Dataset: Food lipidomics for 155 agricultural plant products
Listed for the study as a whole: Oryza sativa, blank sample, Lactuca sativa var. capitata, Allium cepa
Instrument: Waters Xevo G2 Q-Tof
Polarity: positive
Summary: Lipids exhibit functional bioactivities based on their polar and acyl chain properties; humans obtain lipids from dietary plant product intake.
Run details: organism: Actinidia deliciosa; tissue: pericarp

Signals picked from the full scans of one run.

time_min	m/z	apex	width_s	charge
11.07	871.575	3.6e2	2	-
11.07	427.370	3.0e2	3	-
11.07	1221.066	4.6e2	1	-
11.07	1223.986	2.9e2	3	-
11.08	114.089	4.9e2	3	-
11.08	392.292	4.0e2	3	-
11.08	371.305	3.5e2	2	-
11.08	1247.090	3.1e2	2	-
11.08	872.574	2.9e2	3	1
11.08	129.098	4.5e2	3	-
11.09	1221.034	7.5e2	1	-
11.09	1262.106	2.8e2	2	-
11.10	156.139	4.3e2	1	-
11.11	128.106	5.7e2	5	-
11.11	1261.082	3.9e2	3	-
11.12	338.347	3.0e2	2	-
11.12	207.158	3.1e2	2	-
11.13	1220.034	6.8e2	2	-
11.13	427.376	6.0e2	6	-
11.13	301.218	3.9e2	7	-
11.14	171.146	6.0e2	2	-
11.14	1261.102	5.9e2	3	-
11.14	871.576	4.4e2	3	-
11.15	149.022	9.5e2	24	-
11.15	169.133	8.5e2	16	-
11.15	1219.057	5.1e2	2	-
11.15	338.339	4.1e2	4	-
11.15	170.127	8.6e2	4	-
11.15	427.387	2.9e2	2	-
11.16	190.956	6.1e2	2	-
11.17	188.958	7.7e2	10	-
11.18	183.150	7.6e2	2	-
11.18	114.091	5.1e2	3	-
11.18	1220.031	6.3e2	1	-
11.18	129.101	5.0e2	4	-
11.18	872.571	4.3e2	2	-
11.19	128.106	4.5e2	3	-
11.19	125.107	4.8e2	3	-
11.20	190.959	7.4e2	4	-
11.20	155.114	4.0e2	1	-
11.20	409.381	2.9e2	3	-
11.21	149.024	8.1e2	5	-
11.21	198.162	3.4e2	2	-
11.22	392.284	4.7e2	6	-
11.22	142.119	3.6e2	3	-
11.22	139.124	6.8e2	3	-
11.22	151.123	5.1e2	7	-
11.22	139.117	3.2e2	2	-
11.22	279.159	4.5e2	3	-
11.22	838.782	3.3e2	2	-
11.23	155.115	4.6e2	2	-
11.24	427.374	3.8e2	4	-
11.24	158.155	3.1e2	1	-
11.25	871.574	5.6e2	8	-
11.25	167.036	4.2e2	2	-
11.25	1220.067	3.8e2	3	-
11.25	190.956	5.1e2	7	-
11.26	1148.060	5.6e2	6	-
11.26	171.144	4.6e2	1	-
11.26	114.091	3.3e2	7	-
11.27	1149.054	7.1e2	2	-
11.28	149.022	7.6e2	8	-
11.28	170.125	7.1e2	2	-
11.29	129.105	3.2e2	2	-
11.29	139.118	5.8e2	2	-
11.29	427.376	3.2e2	3	1
11.29	1193.139	2.9e2	2	-
11.30	391.290	8.9e2	3	-
11.30	301.211	2.8e2	5	-
11.31	1220.045	8.9e2	5	-
11.31	171.149	5.4e2	5	-
11.31	147.928	4.8e2	2	-
11.31	872.598	3.6e2	1	-
11.31	167.036	3.5e2	4	-
11.32	1222.073	5.8e2	4	1
11.33	1219.033	9.9e2	3	-
11.33	1221.047	9.7e2	5	-
11.33	183.150	4.6e2	3	-
11.33	219.170	6.6e2	1	-
11.33	171.143	5.6e2	2	-
11.34	190.961	7.5e2	2	-
11.34	128.108	5.7e2	6	-
11.34	1224.063	2.8e2	2	-
11.34	188.960	7.2e2	2	-
11.35	190.952	6.3e2	2	-
11.35	392.290	4.0e2	2	-
11.35	156.135	3.8e2	3	-
11.35	1006.960	3.6e2	2	-
11.36	427.382	3.9e2	4	-
11.36	1262.073	3.4e2	2	-
11.36	147.931	9.9e2	22	-
11.36	190.958	7.4e2	8	-
11.36	188.959	6.6e2	2	-
11.36	409.389	5.3e2	2	-
11.36	338.345	3.7e2	3	-
11.37	149.930	9.2e2	11	-
11.37	149.021	6.2e2	3	-
11.38	139.122	3.7e2	4	-
11.38	301.217	4.2e2	6	-
11.38	199.166	3.9e2	3	-
